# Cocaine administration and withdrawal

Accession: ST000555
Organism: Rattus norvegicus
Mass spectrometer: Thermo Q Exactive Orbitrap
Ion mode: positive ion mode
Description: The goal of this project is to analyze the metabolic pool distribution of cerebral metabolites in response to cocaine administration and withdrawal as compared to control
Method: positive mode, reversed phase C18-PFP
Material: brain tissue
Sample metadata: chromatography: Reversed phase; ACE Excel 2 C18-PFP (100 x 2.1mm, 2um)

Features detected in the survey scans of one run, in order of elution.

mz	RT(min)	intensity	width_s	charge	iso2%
891.9	2.81	3.1e4	2	-	-
727.5	2.82	1.4e5	2	-	-
615.2	2.82	9.6e4	6	-	-
340.3	2.82	7.5e4	2	-	-
950.3	2.82	6.0e4	4	1	-
980.5	2.82	5.4e4	6	-	-
664.5	2.82	5.2e4	4	-	-
430.3	2.82	4.5e4	2	-	-
839.4	2.82	4.2e4	3	-	-
762.3	2.82	4.0e4	4	-	-
569.8	2.82	3.9e4	2	-	-
594.0	2.82	3.6e4	5	-	-
701.7	2.82	3.3e4	2	-	-
530.8	2.82	3.2e4	3	-	-
211.1	2.82	3.1e4	4	-	-
341.3	2.82	3.0e4	4	-	-
896.9	2.83	1.4e5	2	-	-
768.3	2.83	1.2e5	2	1	-
574.6	2.83	9.9e4	3	-	-
733.3	2.83	9.7e4	3	-	-
610.4	2.83	9.6e4	4	-	-
556.6	2.83	8.4e4	2	-	-
648.0	2.83	8.3e4	4	1	-
727.1	2.83	7.7e4	2	-	-
741.0	2.83	7.5e4	6	-	-
741.5	2.83	5.1e4	4	-	-
873.3	2.83	4.9e4	2	-	-
831.0	2.83	4.4e4	2	-	-
512.8	2.83	4.0e4	3	-	-
810.2	2.83	3.9e4	2	1	-
511.7	2.83	3.8e4	3	-	-
495.1	2.83	3.5e4	4	-	-
982.8	2.83	3.3e4	6	-	-
629.7	2.83	3.3e4	4	-	-
698.3	2.83	1.4e5	2	1	-
509.3	2.83	1.4e5	3	-	-
524.2	2.83	1.1e5	2	-	-
605.2	2.83	1.0e5	2	-	-
271.1	2.83	9.9e4	2	-	-
440.6	2.83	9.8e4	3	-	-
610.1	2.83	8.4e4	4	-	-
561.3	2.83	5.6e4	2	-	-
873.7	2.83	5.4e4	5	-	-
486.1	2.83	4.9e4	2	-	-
491.7	2.83	4.6e4	3	-	-
971.8	2.83	3.9e4	5	-	-
315.3	2.83	3.7e4	2	-	-
686.4	2.83	3.5e4	5	-	-
945.5	2.83	3.4e4	3	-	-
910.8	2.83	3.1e4	4	-	-
95.9	2.84	1.4e5	7	-	-
339.3	2.84	9.5e4	2	-	-
853.3	2.84	8.8e4	3	1	-
983.4	2.84	5.2e4	4	-	-
981.2	2.84	5.0e4	4	-	-
998.1	2.84	4.4e4	5	-	-
333.3	2.84	4.1e4	3	-	-
929.9	2.84	3.9e4	4	-	-
276.2	2.84	3.2e4	2	-	-
751.9	2.85	1.2e5	8	-	-
399.2	2.85	9.5e4	2	-	-
769.9	2.85	8.3e4	2	-	-
770.8	2.85	7.1e4	2	-	-
803.9	2.85	6.6e4	4	-	-
476.0	2.85	6.3e4	3	1	-
772.4	2.85	5.7e4	4	-	-
408.2	2.85	5.2e4	2	-	-
806.3	2.85	4.7e4	3	-	-
868.7	2.85	3.9e4	2	-	-
812.8	2.85	3.8e4	6	-	-
885.6	2.85	3.7e4	2	-	-
623.5	2.85	3.6e4	3	-	-
527.2	2.85	3.0e4	6	-	-
568.8	2.85	6.6e4	2	-	-
638.1	2.85	6.1e4	5	1	-
693.5	2.85	5.0e4	5	1	-
488.3	2.85	4.8e4	4	-	-
929.3	2.85	4.1e4	6	-	-
484.9	2.85	3.9e4	3	-	-
447.1	2.85	3.9e4	4	-	-
891.6	2.85	3.6e4	3	-	-
717.5	2.86	1.1e5	4	-	-
622.6	2.86	4.8e4	3	-	-
631.0	2.86	4.2e4	3	-	-
871.5	2.86	3.4e4	3	-	-
939.1	2.86	3.1e4	3	-	-
445.1	2.87	1.1e5	2	1	-
594.2	2.87	1.1e5	3	1	-
830.0	2.87	5.7e4	6	-	-
888.6	2.87	4.6e4	4	-	-
835.7	2.87	4.3e4	4	-	-
281.3	2.87	4.3e4	3	-	-
538.0	2.87	4.3e4	3	-	-
729.1	2.87	4.0e4	3	-	-
677.4	2.87	3.2e4	2	-	-
760.3	2.87	1.2e5	5	1	-
997.2	2.87	7.2e4	4	-	-
890.5	2.87	6.0e4	2	-	-
836.0	2.87	4.9e4	5	-	-
598.1	2.87	4.8e4	4	-	-
314.3	2.87	4.7e4	2	-	-
197.0	2.87	4.2e4	11	-	-
706.6	2.87	4.0e4	4	-	-
700.0	2.87	3.9e4	3	-	-
746.4	2.87	3.6e4	7	-	-
740.6	2.87	3.4e4	2	-	-
219.2	2.87	3.4e4	7	-	-
981.7	2.87	3.3e4	7	-	-
241.2	2.87	3.1e4	2	-	-
797.4	2.88	8.7e4	4	-	-
594.7	2.88	8.3e4	2	-	-
636.4	2.88	7.7e4	3	-	-
796.9	2.88	7.1e4	6	1	-
728.5	2.88	7.1e4	2	-	-
658.2	2.88	6.5e4	3	-	-
650.4	2.88	5.9e4	2	-	-
829.6	2.88	5.3e4	4	-	-
791.2	2.88	5.1e4	8	-	-
659.1	2.88	4.7e4	5	1	-
646.4	2.88	4.7e4	5	-	-
501.4	2.88	4.0e4	3	-	-
838.8	2.88	3.7e4	2	-	-
755.6	2.88	3.2e4	4	-	-
605.6	2.89	1.4e5	3	1	29
669.8	2.89	1.2e5	4	1	28
807.0	2.89	8.5e4	5	-	-
456.7	2.89	8.4e4	2	-	-
812.2	2.89	7.5e4	2	-	-
662.3	2.89	7.0e4	3	-	-
646.0	2.89	6.1e4	4	-	-
823.3	2.89	6.0e4	2	-	-
603.5	2.89	5.7e4	2	-	-
616.3	2.89	5.6e4	2	-	-
809.8	2.89	5.4e4	9	-	-
689.5	2.89	5.0e4	2	-	-
832.8	2.89	4.8e4	4	1	-
627.7	2.89	4.5e4	2	-	-
619.5	2.89	3.7e4	3	-	-
683.6	2.89	3.7e4	4	-	-
738.5	2.89	3.7e4	3	-	-
519.9	2.89	3.6e4	3	-	-
795.3	2.89	3.4e4	6	-	-
681.5	2.89	3.1e4	2	-	-
570.3	2.89	1.4e5	3	-	-
654.4	2.89	1.3e5	4	-	-
669.4	2.89	8.6e4	3	-	-
678.4	2.89	7.8e4	2	-	-
615.7	2.89	4.8e4	4	-	-
547.3	2.89	4.5e4	5	-	-
847.3	2.89	4.3e4	2	1	-
803.1	2.89	3.9e4	2	-	-
862.4	2.89	3.9e4	3	-	-
947.6	2.89	3.5e4	4	-	-
828.9	2.89	3.2e4	8	-	-
820.8	2.90	6.6e4	3	-	-
617.5	2.90	6.6e4	5	-	-
708.2	2.90	5.1e4	3	-	-
692.2	2.90	4.7e4	3	-	-
859.6	2.90	4.4e4	4	-	-
796.2	2.90	4.0e4	4	-	-
721.5	2.90	3.7e4	5	-	-
741.8	2.90	3.3e4	3	-	-
232.3	2.90	3.1e4	4	-	-
782.4	2.90	3.0e4	5	-	-
687.5	2.91	7.2e4	2	-	-
935.8	2.91	6.7e4	6	-	-
831.6	2.91	6.2e4	3	-	-
632.9	2.91	5.2e4	3	-	-
643.0	2.91	5.0e4	1	-	-
898.2	2.91	4.1e4	2	-	-
694.2	2.91	4.1e4	4	-	-
824.6	2.91	3.7e4	5	-	-
768.5	2.91	1.2e5	3	1	-
775.1	2.91	1.1e5	3	-	-
935.5	2.91	1.0e5	2	1	-
823.0	2.91	9.5e4	2	1	-
755.9	2.91	9.4e4	3	-	-
493.9	2.91	7.7e4	1	-	-
373.1	2.91	6.1e4	3	-	-
999.6	2.91	6.0e4	4	-	-
695.3	2.91	5.8e4	3	-	-
953.0	2.91	5.1e4	3	-	-
567.4	2.91	5.0e4	3	-	-
992.6	2.91	5.0e4	4	-	-
912.8	2.91	4.9e4	1	1	-
840.6	2.91	4.8e4	4	-	-
851.5	2.91	4.8e4	7	-	-
967.1	2.91	3.3e4	2	-	-
876.6	2.92	1.2e5	3	-	-
490.7	2.92	1.2e5	1	-	-
866.4	2.92	1.1e5	2	1	-
858.7	2.92	7.4e4	4	-	-
300.2	2.92	7.0e4	2	-	-
301.4	2.92	5.9e4	3	-	-
852.4	2.92	5.5e4	5	-	-
865.4	2.92	5.0e4	5	-	-
387.8	2.92	4.8e4	3	-	-
275.4	2.92	4.7e4	2	-	-
931.8	2.92	4.5e4	2	1	-
277.2	2.92	4.4e4	2	-	-
